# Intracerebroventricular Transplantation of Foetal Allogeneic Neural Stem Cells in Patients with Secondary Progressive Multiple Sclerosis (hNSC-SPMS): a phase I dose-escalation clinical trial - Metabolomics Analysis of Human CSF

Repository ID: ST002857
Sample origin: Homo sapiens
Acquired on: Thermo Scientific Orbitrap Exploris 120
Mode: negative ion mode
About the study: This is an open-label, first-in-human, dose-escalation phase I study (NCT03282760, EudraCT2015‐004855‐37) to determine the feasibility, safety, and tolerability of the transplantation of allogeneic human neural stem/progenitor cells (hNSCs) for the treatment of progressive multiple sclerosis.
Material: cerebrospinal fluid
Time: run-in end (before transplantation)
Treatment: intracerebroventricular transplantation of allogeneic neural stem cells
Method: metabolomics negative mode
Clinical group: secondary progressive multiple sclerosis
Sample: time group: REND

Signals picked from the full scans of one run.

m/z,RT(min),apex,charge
93.0207,3.66,1.5e5,-
92.0252,3.66,1.4e5,-
731.1211,3.66,3.5e5,-
599.0607,3.66,3.5e5,-
731.0665,3.66,2.9e5,-
316.0795,3.66,2.8e5,-
101.0244,3.66,2.5e5,-
732.0670,3.66,2.3e5,-
952.2349,3.66,1.7e5,-
226.0248,3.67,9.8e5,-
761.1493,3.67,6.0e5,1
389.0943,3.67,4.6e5,-
822.1165,3.67,3.9e5,1
582.1595,3.67,3.1e5,-
753.1025,3.67,2.5e5,-
824.1457,3.67,1.0e6,1
299.0441,3.67,8.9e5,-
225.0319,3.67,7.8e5,-
167.0451,3.67,5.9e5,-
227.0219,3.67,4.5e5,-
317.0723,3.67,3.7e5,-
581.0493,3.67,3.0e5,-
574.1267,3.67,1.8e5,-
281.2484,3.67,1.4e5,-
243.0532,3.68,9.8e5,-
226.0616,3.68,4.8e5,-
800.1967,3.68,4.4e5,-
824.1843,3.68,4.3e5,-
227.0588,3.68,4.1e5,-
277.0513,3.68,3.3e5,-
465.1098,3.68,2.4e5,-
819.1359,3.68,1.6e5,-
300.0258,3.68,1.2e5,-
241.0391,3.68,6.0e5,-
156.9446,3.68,5.8e5,-
388.0966,3.68,4.9e5,-
365.1641,3.68,3.8e5,-
321.0628,3.68,3.3e5,-
247.0438,3.68,2.5e5,-
443.2421,3.68,2.4e5,-
